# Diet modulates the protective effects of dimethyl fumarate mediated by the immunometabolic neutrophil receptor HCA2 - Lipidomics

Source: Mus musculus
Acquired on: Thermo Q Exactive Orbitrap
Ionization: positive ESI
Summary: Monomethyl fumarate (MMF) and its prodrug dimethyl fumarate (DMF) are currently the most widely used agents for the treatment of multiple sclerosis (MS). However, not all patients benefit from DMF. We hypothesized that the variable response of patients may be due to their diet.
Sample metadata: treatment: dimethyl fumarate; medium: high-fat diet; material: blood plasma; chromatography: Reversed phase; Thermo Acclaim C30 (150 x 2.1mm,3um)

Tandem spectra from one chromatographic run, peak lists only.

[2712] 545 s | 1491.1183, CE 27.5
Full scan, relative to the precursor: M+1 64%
[125.0005]=5 [184.0740]=100 [185.0770]=9 [1187.9429]=2

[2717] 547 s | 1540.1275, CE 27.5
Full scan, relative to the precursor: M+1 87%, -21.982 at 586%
[125.0002]=3 [146.9819]=2 [184.0740]=100 [198.0899]=2 [597.4869]=2 [598.4927]=2 [721.4862]=1 [758.5717]=2 [782.5703]=2

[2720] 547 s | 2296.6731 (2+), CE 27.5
[465.2404]=2 [478.3322]=1 [502.3304]=1 [575.5056]=12 [576.5120]=3 [597.4874]=60 [598.4910]=12 [721.4808]=56 [722.4839]=14 [758.5771]=1 [772.5845]=3 [780.5542]=100 [781.5566]=24 [782.5634]=2 [1538.1147]=10 [1539.1320]=5 [1540.1019]=1

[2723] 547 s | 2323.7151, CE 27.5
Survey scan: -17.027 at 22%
[184.0739]=100 [198.0898]=14 [575.5065]=13 [576.5127]=11 [597.4879]=54 [598.4908]=40 [599.4998]=9 [623.5020]=14 [624.5060]=4 [647.5089]=11 [648.5004]=4 [721.4806]=43 [722.4833]=16 [723.4966]=4 [747.4995]=7 [758.5807]=9 [771.4922]=4 [780.5528]=39 [781.5615]=26 [782.5598]=7 [806.5735]=8 [807.5673]=4 [830.5710]=4 [831.5588]=4 [910.2753]=4 [1384.5220]=5 [1409.5375]=4 [1838.2701]=4

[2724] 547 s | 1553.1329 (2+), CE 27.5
[386.8590]=9 [405.6198]=10 [478.3337]=20 [502.3333]=39 [541.5746]=10 [575.5076]=23 [576.5105]=20 [597.4860]=70 [598.4896]=42 [623.5089]=11 [625.5199]=11 [647.5018]=25 [664.0542]=11 [721.4799]=56 [722.4850]=28 [758.5765]=35 [759.5791]=18 [771.4949]=16 [780.5566]=100 [781.5618]=68 [782.5678]=20 [808.5893]=22 [830.5770]=12 [875.2878]=12 [973.4568]=16 [1046.1984]=13 [1565.1931]=15 [2624.6245]=12

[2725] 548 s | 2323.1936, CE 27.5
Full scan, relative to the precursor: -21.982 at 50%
[184.0739]=63 [198.0889]=19 [575.5045]=28 [576.5089]=11 [597.4866]=100 [598.4913]=50 [599.4974]=10 [621.4880]=5 [623.5021]=18 [624.5038]=6 [647.5057]=20 [648.5117]=12 [670.5195]=4 [721.4812]=63 [722.4805]=23 [723.4886]=8 [747.4959]=8 [771.4982]=6 [772.4965]=6 [780.5539]=77 [781.5568]=46 [782.5652]=14 [806.5707]=13 [807.5666]=5 [830.5704]=7 [1063.3656]=4 [1777.4016]=5 [2170.8784]=5

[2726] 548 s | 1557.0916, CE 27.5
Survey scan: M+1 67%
[110.5145]=7 [122.8624]=6 [125.9526]=6 [128.5742]=6 [132.7177]=6 [139.0152]=7 [150.6656]=8 [184.0741]=100 [198.0893]=44 [478.3307]=42 [502.3308]=92 [503.3350]=24 [575.5051]=20 [1371.7588]=14

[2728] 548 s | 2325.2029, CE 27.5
[163.0042]=1 [184.0740]=100 [185.0772]=4 [198.0887]=4 [206.2315]=1 [419.4839]=2 [494.6446]=2 [575.5035]=3 [576.5100]=3 [597.4846]=8 [598.4915]=6 [623.5020]=3 [638.9522]=2 [721.4847]=7 [722.4861]=7 [758.5703]=7 [780.5571]=6 [781.5552]=7 [878.4352]=2 [912.0881]=3 [1689.5990]=3

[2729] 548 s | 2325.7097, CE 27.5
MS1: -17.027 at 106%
[184.0740]=100 [185.0767]=6 [198.0892]=4 [242.1646]=1 [297.9165]=2 [447.0111]=2 [482.0219]=2 [597.4910]=5 [598.4916]=2 [721.4904]=3 [722.4833]=4 [747.4835]=2 [758.5767]=8 [759.5721]=3 [780.5551]=4 [781.5552]=3 [808.5844]=3 [1200.4749]=2 [1238.1155]=2 [1692.3551]=2 [1833.3048]=2 [2017.9910]=2

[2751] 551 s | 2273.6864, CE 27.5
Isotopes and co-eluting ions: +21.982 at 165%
[184.0740]=100 [185.0774]=2 [198.0904]=1 [758.5720]=10 [759.5807]=2

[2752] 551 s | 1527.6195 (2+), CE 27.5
[385.4125]=4 [443.2595]=4 [478.3297]=23 [479.3323]=5 [480.2908]=4 [502.3306]=62 [502.3990]=4 [503.3341]=10 [559.2201]=4 [575.5063]=26 [597.4870]=67 [598.4919]=18 [626.6014]=3 [721.4800]=66 [722.4886]=15 [758.5708]=45 [759.5795]=9 [772.5933]=8 [780.5525]=100 [781.5542]=24 [1020.2181]=4 [1020.7188]=4 [1036.7830]=5 [1060.7828]=5 [1148.3438]=20 [1148.8405]=14 [1149.3333]=4 [1527.6182]=30

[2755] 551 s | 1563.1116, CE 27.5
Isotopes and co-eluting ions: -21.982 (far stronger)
[125.0004]=6 [139.7658]=4 [139.7981]=4 [146.9819]=47 [178.6768]=5 [178.6967]=5 [180.9518]=5 [184.0739]=100 [198.0896]=11 [465.2385]=8 [502.3357]=10 [575.5035]=19 [597.4879]=67 [621.4887]=29 [623.5019]=14 [639.0477]=7 [647.5039]=12 [721.4840]=30 [745.4769]=16 [746.4884]=10 [780.5547]=24 [781.5559]=15 [1126.9559]=11 [1336.3638]=9

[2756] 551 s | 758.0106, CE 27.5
[86.0966]=4 [125.0001]=1 [184.0740]=100

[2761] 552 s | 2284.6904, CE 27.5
[156.6772]=7 [171.3737]=8 [184.0738]=100 [185.0777]=12 [189.6071]=9 [192.0850]=9 [208.3689]=11 [256.5175]=10 [344.7510]=10 [359.7610]=11 [423.7799]=11 [456.1592]=14 [521.1882]=14 [597.4861]=30 [635.3392]=11 [721.4805]=18 [780.5599]=20 [1308.1732]=15 [1838.3864]=17

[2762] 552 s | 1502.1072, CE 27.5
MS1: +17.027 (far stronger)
[125.0008]=9 [129.8069]=8 [140.1216]=8 [143.2963]=8 [160.7199]=8 [184.0738]=100 [185.0783]=24 [225.6572]=8 [313.7017]=7 [474.0206]=10 [794.5090]=10 [842.6509]=9

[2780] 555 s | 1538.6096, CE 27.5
[109.1019]=1 [123.1175]=1 [146.9822]=71 [184.0743]=7 [198.0897]=7 [441.2380]=1 [465.2388]=5 [507.4604]=1 [507.5363]=1 [575.5045]=25 [576.5072]=3 [597.4870]=100 [598.4904]=10 [721.4797]=51 [722.4827]=6 [780.5538]=48 [781.5576]=6

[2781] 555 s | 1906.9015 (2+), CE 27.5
[277.9211]=16 [286.1102]=15 [304.6545]=18 [371.3418]=18 [502.3264]=20 [507.6406]=28 [544.6783]=19 [597.4868]=59 [602.8569]=21 [721.4780]=28 [722.4871]=33 [758.5798]=40 [780.5486]=100 [781.5620]=27 [1995.4762]=22

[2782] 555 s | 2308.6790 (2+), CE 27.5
[427.4435]=1 [465.2337]=2 [524.3100]=1 [575.5047]=10 [576.5080]=2 [597.4872]=60 [598.4905]=15 [599.5005]=2 [601.5259]=2 [623.5021]=14 [624.5068]=3 [721.3510]=2 [721.4799]=55 [722.4843]=14 [747.4946]=11 [748.5018]=3 [772.5909]=4 [780.5538]=100 [781.5568]=31 [782.5675]=3 [785.5885]=2 [806.5687]=17 [807.5712]=7 [1228.4539]=2 [1538.1150]=9 [1539.1174]=3 [1564.1204]=4 [1565.1273]=2

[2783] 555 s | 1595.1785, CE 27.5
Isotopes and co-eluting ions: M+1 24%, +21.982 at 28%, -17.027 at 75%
[125.0002]=3 [184.0739]=100 [185.0775]=14 [186.0787]=4 [198.0896]=5 [478.3321]=1 [502.3326]=5 [503.3368]=1 [504.3488]=2 [526.3303]=1 [597.4944]=1 [759.5800]=1 [838.5174]=1

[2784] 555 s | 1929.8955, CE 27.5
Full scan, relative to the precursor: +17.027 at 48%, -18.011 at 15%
[146.9823]=44 [184.0736]=15 [198.0893]=17 [315.0757]=3 [323.5250]=3 [329.6028]=3 [382.6407]=3 [436.0024]=3 [465.2380]=4 [478.3325]=6 [502.3331]=12 [503.3348]=6 [504.3488]=4 [575.5050]=23 [597.4866]=100 [598.4938]=11 [601.5209]=4 [621.4881]=6 [623.5029]=20 [721.4794]=46 [722.4819]=5 [724.4965]=4 [747.4988]=10 [780.5547]=55 [781.5599]=8 [806.5751]=13 [822.8884]=4 [1769.1216]=5

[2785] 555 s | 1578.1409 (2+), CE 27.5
[465.2384]=5 [502.3305]=7 [575.5085]=14 [576.5099]=5 [597.4858]=41 [598.4911]=22 [601.5193]=22 [602.5242]=9 [623.5027]=100 [623.6061]=4 [624.5055]=43 [625.5150]=6 [647.5049]=6 [648.5078]=5 [673.5224]=3 [721.4796]=31 [722.4821]=15 [723.4837]=4 [747.4957]=68 [748.4974]=39 [749.5103]=5 [780.5540]=51 [781.5559]=27 [782.5589]=4 [806.5695]=96 [807.5728]=50 [807.7172]=4 [808.5773]=10

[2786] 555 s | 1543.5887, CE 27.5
[125.0001]=4 [184.0738]=100 [185.0772]=7 [198.0896]=2

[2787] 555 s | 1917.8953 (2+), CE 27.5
[283.9832]=2 [465.2402]=3 [476.4994]=3 [523.4413]=3 [546.0424]=2 [575.5049]=17 [576.5052]=3 [597.4872]=75 [598.4899]=22 [634.9911]=2 [721.3535]=4 [721.4795]=66 [721.5986]=4 [722.4812]=19 [780.5543]=100 [781.5563]=35 [782.5582]=4 [1047.0912]=3 [1538.1150]=5 [1539.1216]=5

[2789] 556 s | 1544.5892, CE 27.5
[125.0002]=3 [184.0739]=100 [185.0774]=13 [186.0781]=2 [198.0895]=2 [759.5746]=1 [785.5906]=1

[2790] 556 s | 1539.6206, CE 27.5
[125.0001]=3 [146.9821]=42 [147.9855]=1 [184.0739]=100 [188.0087]=1 [198.0893]=6 [465.2365]=2 [478.3235]=1 [502.3286]=2 [575.5049]=10 [576.5090]=7 [577.5081]=1 [597.4871]=38 [598.4904]=30 [599.4907]=3 [721.4803]=18 [722.4827]=14 [723.4945]=1 [758.5621]=2 [780.5540]=17 [781.5558]=13 [782.5679]=3

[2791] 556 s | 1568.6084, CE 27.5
[125.0002]=3 [184.0738]=100 [185.0773]=2 [198.0895]=2 [784.5876]=4

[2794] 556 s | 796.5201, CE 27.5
[86.0967]=11 [91.9494]=2 [125.0005]=2 [162.9562]=12 [184.0740]=100 [737.4485]=2

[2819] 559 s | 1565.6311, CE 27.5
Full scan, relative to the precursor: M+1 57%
[124.9996]=2 [146.9821]=62 [147.9851]=2 [184.0738]=100 [185.0778]=2 [188.0089]=2 [198.0893]=9 [465.2386]=4 [575.5054]=11 [576.5096]=6 [597.4873]=38 [598.4890]=28 [599.4984]=4 [601.5190]=9 [602.5264]=8 [623.5023]=42 [624.5063]=30 [625.5134]=2 [721.4787]=20 [722.4822]=14 [747.4954]=20 [748.4968]=15 [780.5536]=18 [781.5594]=13 [782.5672]=3 [806.5668]=14 [807.5711]=13 [808.5801]=4

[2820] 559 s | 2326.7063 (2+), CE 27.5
[575.5059]=16 [597.4917]=46 [598.4902]=33 [601.5187]=14 [623.5019]=45 [624.5093]=31 [625.5132]=14 [721.4815]=59 [722.4873]=30 [747.4924]=42 [748.4988]=20 [749.5032]=15 [758.5670]=47 [759.5779]=23 [780.5520]=100 [781.5595]=63 [782.5657]=30 [784.5881]=86 [785.5934]=30 [806.5721]=84 [807.5691]=43 [808.5753]=11 [1052.0275]=14 [1076.6787]=11 [1542.1669]=20 [1543.1324]=12 [1568.1470]=14 [2122.3069]=13

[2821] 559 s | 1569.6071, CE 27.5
[125.0002]=3 [184.0739]=100 [185.0773]=7 [198.0896]=2 [784.5870]=3 [785.5901]=3

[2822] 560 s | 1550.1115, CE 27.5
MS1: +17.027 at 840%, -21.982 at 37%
[124.9999]=3 [184.0739]=100 [185.0775]=1 [542.6785]=1 [597.4852]=2 [784.5880]=5

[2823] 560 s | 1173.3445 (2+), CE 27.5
[175.6897]=3 [184.0730]=7 [198.0892]=9 [221.9037]=4 [339.0592]=4 [533.0704]=5 [575.5040]=25 [576.5092]=15 [597.4863]=100 [598.4897]=64 [599.4943]=9 [601.5182]=13 [602.5301]=6 [623.5051]=49 [624.5053]=34 [625.5118]=7 [721.4811]=67 [722.4825]=44 [723.4876]=6 [747.4934]=37 [748.4938]=21 [752.7264]=6 [780.5530]=78 [781.5548]=55 [782.5674]=13 [806.5693]=39 [807.5733]=19 [1460.8977]=5

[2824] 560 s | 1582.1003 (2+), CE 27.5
[240.5771]=18 [257.2092]=19 [270.7953]=19 [478.3319]=24 [502.3333]=89 [504.3434]=32 [507.3272]=25 [597.4853]=52 [601.5203]=44 [623.5002]=100 [624.5081]=48 [721.4806]=32 [740.8384]=24 [747.5006]=62 [748.4997]=47 [758.5643]=43 [767.9677]=26 [780.5579]=54 [781.6741]=26 [806.5756]=75 [807.5728]=63 [931.3713]=24 [1026.3798]=27 [1189.8315]=34 [1190.3405]=69 [1202.8385]=33 [1582.1211]=58 [2217.5894]=28

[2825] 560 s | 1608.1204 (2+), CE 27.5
[238.9453]=30 [239.0773]=22 [341.6042]=26 [502.3349]=34 [601.5258]=56 [623.5023]=100 [747.4991]=38 [763.4447]=32 [780.5589]=39 [784.5897]=71 [806.5712]=71 [807.5750]=42 [899.0955]=30 [1140.9592]=34 [2847.9993]=40 [3132.4060]=43

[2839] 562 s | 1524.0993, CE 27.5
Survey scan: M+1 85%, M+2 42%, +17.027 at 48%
[125.0003]=4 [184.0739]=100 [185.0774]=6 [759.5752]=2

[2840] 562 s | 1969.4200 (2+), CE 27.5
[575.5068]=9 [597.4866]=35 [598.4852]=13 [601.5229]=12 [602.5251]=5 [621.4876]=9 [623.5020]=85 [624.5040]=24 [647.5031]=13 [721.4819]=31 [722.4871]=9 [745.4797]=7 [747.4965]=60 [747.6202]=5 [748.4988]=23 [771.4938]=6 [780.5524]=57 [781.5576]=21 [782.5649]=6 [804.5525]=6 [805.5548]=5 [806.5692]=100 [807.5746]=29 [808.5794]=6 [830.5691]=8 [831.5669]=4 [856.5942]=5 [1564.1509]=4

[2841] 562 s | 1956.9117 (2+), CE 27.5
[575.5060]=13 [576.5152]=3 [597.4880]=51 [598.4915]=19 [599.4941]=4 [601.5211]=15 [602.5243]=4 [621.4866]=7 [623.5030]=79 [624.5073]=18 [647.5008]=5 [721.4810]=50 [721.6013]=4 [722.4769]=11 [747.4952]=60 [748.5024]=22 [780.5544]=88 [781.5570]=26 [804.5618]=4 [806.5690]=100 [807.5711]=38 [808.5797]=8 [1243.2330]=4 [1390.3947]=4 [1564.1213]=4 [1565.1088]=4 [1593.3635]=4 [3680.8831]=4

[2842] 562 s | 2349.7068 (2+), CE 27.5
[465.2400]=4 [575.5020]=9 [597.4862]=42 [598.4924]=13 [601.5224]=8 [623.5023]=72 [624.5046]=27 [625.5126]=5 [721.4794]=33 [722.4824]=10 [745.4854]=5 [747.4963]=43 [748.4999]=22 [780.5551]=50 [781.5560]=26 [782.5663]=9 [798.6196]=5 [806.5696]=100 [807.5717]=46 [808.5697]=9 [884.7203]=4 [1888.0649]=4 [2337.9888]=4 [2605.9797]=5 [2923.8364]=5

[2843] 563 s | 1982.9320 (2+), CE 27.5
[575.5060]=6 [597.4882]=16 [598.4943]=11 [601.5231]=11 [621.4918]=6 [623.5018]=70 [624.5033]=28 [625.5133]=6 [647.5030]=15 [648.5101]=7 [673.5210]=6 [721.4764]=14 [722.4841]=9 [747.4960]=64 [748.5005]=26 [749.4954]=6 [771.5011]=10 [772.4958]=5 [780.5549]=24 [781.5577]=17 [797.5129]=5 [804.5517]=6 [806.5690]=100 [807.5745]=43 [808.5759]=10 [830.5725]=9 [831.5726]=6 [1590.1483]=6

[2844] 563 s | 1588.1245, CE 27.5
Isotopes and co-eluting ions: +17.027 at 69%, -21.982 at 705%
[125.0010]=7 [146.9823]=100 [161.1521]=7 [184.0740]=87 [220.6023]=9 [305.6998]=9 [573.0196]=12 [575.5049]=23 [597.4855]=66 [598.4976]=13 [601.5227]=30 [621.4864]=78 [623.5038]=93 [647.5001]=65 [721.4849]=30 [745.4788]=17 [747.5002]=35 [780.5490]=32 [804.5541]=26 [806.5745]=48 [830.5723]=13 [1427.9237]=14

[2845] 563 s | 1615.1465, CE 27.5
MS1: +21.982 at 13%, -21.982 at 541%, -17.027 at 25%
[134.3117]=7 [146.9823]=100 [184.0740]=67 [198.0890]=17 [235.3317]=9 [253.6335]=9 [323.7143]=13 [485.5392]=14 [548.3708]=12 [575.5118]=15 [597.4899]=32 [601.5219]=25 [615.3885]=15 [623.5023]=74 [624.5062]=41 [647.5046]=64 [648.5081]=47 [673.5223]=27 [721.4816]=15 [747.5006]=49 [748.5020]=30 [771.4906]=25 [772.5082]=13 [806.5718]=32 [807.5706]=25 [943.4733]=17 [995.7236]=14

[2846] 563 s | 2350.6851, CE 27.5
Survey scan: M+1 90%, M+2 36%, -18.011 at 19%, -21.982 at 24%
[184.0739]=100 [198.0893]=21 [575.5057]=18 [576.5072]=9 [597.4861]=59 [598.4875]=24 [599.4919]=7 [601.5207]=20 [602.5237]=11 [623.5029]=99 [624.5063]=51 [647.5054]=8 [721.4796]=44 [722.4861]=14 [747.4938]=56 [748.4967]=26 [749.5092]=8 [780.5554]=42 [781.5571]=20 [782.5681]=7 [806.5717]=63 [807.5748]=36 [808.5820]=8 [830.5682]=7 [1105.0117]=6 [1275.5934]=6 [1299.4169]=6 [1899.8999]=8

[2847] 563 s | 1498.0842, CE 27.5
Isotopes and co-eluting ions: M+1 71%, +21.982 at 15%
[135.9747]=2 [184.0739]=100 [363.6638]=2 [393.4311]=2 [507.4712]=3 [711.3632]=2 [758.5689]=4 [782.9735]=2 [796.9155]=2

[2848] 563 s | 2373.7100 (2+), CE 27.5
[365.1143]=6 [465.9225]=7 [472.3045]=6 [507.6339]=8 [559.9291]=7 [597.4890]=27 [601.5221]=13 [621.4859]=11 [623.5018]=74 [624.5056]=33 [625.5156]=8 [721.4785]=19 [722.4869]=11 [745.4897]=13 [747.4959]=59 [748.4964]=9 [780.5482]=43 [781.5631]=23 [784.5895]=10 [804.5577]=9 [805.5530]=12 [806.5711]=100 [807.5765]=27 [830.5728]=14

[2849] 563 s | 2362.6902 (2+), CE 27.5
[325.2967]=5 [327.3665]=5 [575.5056]=6 [597.4881]=36 [598.4904]=14 [601.5224]=12 [621.4800]=9 [623.5030]=68 [624.5089]=26 [625.5174]=6 [647.5041]=8 [721.4831]=29 [722.4849]=13 [747.4962]=60 [748.5010]=27 [749.5006]=9 [771.4958]=6 [780.5545]=49 [781.5620]=20 [804.5528]=14 [806.5704]=100 [807.5738]=49 [808.5826]=9 [831.5799]=7 [1591.5653]=7 [2137.6946]=7

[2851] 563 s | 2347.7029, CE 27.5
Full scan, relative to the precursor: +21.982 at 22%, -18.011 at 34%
[184.0739]=100 [198.0894]=24 [204.8055]=8 [211.2414]=9 [222.7616]=10 [263.5916]=9 [279.3593]=8 [314.1610]=10 [335.0345]=9 [390.8427]=11 [399.3944]=12 [502.3340]=13 [531.9014]=11 [575.5095]=15 [597.4884]=81 [601.5211]=13 [621.4959]=13 [623.5029]=86 [624.5094]=24 [647.5046]=14 [664.3381]=12 [721.4852]=34 [722.4816]=14 [747.4977]=37 [780.5530]=46 [806.5681]=63 [1202.9983]=13 [1584.4814]=13

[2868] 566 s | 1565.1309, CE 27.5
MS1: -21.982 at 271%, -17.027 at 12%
[138.7323]=2 [146.9822]=100 [147.9852]=2 [184.0738]=69 [185.0762]=4 [188.0083]=3 [198.0891]=12 [465.2390]=8 [485.7458]=3 [575.5044]=25 [576.5106]=11 [582.8668]=4 [583.7794]=3 [597.4879]=81 [598.4905]=34 [599.5052]=6 [601.5206]=15 [602.5257]=11 [623.5023]=73 [624.5063]=49 [721.4808]=41 [722.4863]=21 [747.4973]=36 [748.4966]=21 [780.5530]=34 [781.5593]=23 [806.5724]=29 [807.5735]=21

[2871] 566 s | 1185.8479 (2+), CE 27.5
[184.0736]=4 [242.0204]=3 [279.5685]=4 [356.6667]=3 [444.1021]=3 [465.2395]=9 [502.3243]=5 [575.5076]=12 [597.4871]=52 [598.4960]=20 [601.5255]=22 [602.5287]=9 [621.4877]=9 [623.5029]=100 [624.5046]=33 [721.4785]=43 [722.4825]=14 [747.4965]=60 [748.4954]=19 [780.5569]=40 [781.5524]=17 [806.5706]=57 [807.5707]=20 [1071.2422]=4 [1307.9994]=4 [1391.2419]=5 [1845.8278]=6

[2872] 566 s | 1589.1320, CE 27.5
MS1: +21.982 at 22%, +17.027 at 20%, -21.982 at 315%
[146.9822]=100 [184.0738]=77 [198.0891]=12 [385.6564]=8 [453.6930]=8 [575.5133]=12 [597.4869]=36 [598.4916]=26 [601.5231]=13 [621.4832]=42 [622.4914]=15 [623.5015]=60 [624.5081]=29 [647.5049]=46 [648.5061]=26 [721.4854]=15 [722.4828]=10 [746.4778]=9 [747.4947]=25 [748.5042]=17 [771.5051]=16 [772.5002]=11 [780.5559]=30 [781.5560]=13 [804.5604]=10 [806.5750]=26 [831.5815]=9 [972.2509]=8

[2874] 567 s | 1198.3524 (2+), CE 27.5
[198.0880]=8 [296.0418]=6 [386.3370]=7 [417.4503]=7 [449.3504]=6 [465.2396]=13 [481.8598]=7 [575.5097]=14 [597.4897]=24 [598.4928]=18 [601.5197]=29 [622.4936]=10 [623.5034]=100 [624.5052]=27 [647.4980]=27 [648.5031]=14 [721.4828]=17 [747.4949]=51 [748.4995]=8 [771.4949]=16 [772.5049]=8 [780.5569]=21 [806.5682]=65 [807.5609]=12 [830.5641]=11 [1564.5509]=8 [1993.8434]=9 [2009.3639]=8

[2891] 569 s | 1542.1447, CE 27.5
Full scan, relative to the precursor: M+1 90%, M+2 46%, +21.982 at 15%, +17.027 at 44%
[125.0002]=3 [146.9819]=2 [184.0740]=100 [185.0765]=2 [592.5285]=1 [758.5722]=2 [784.5889]=3
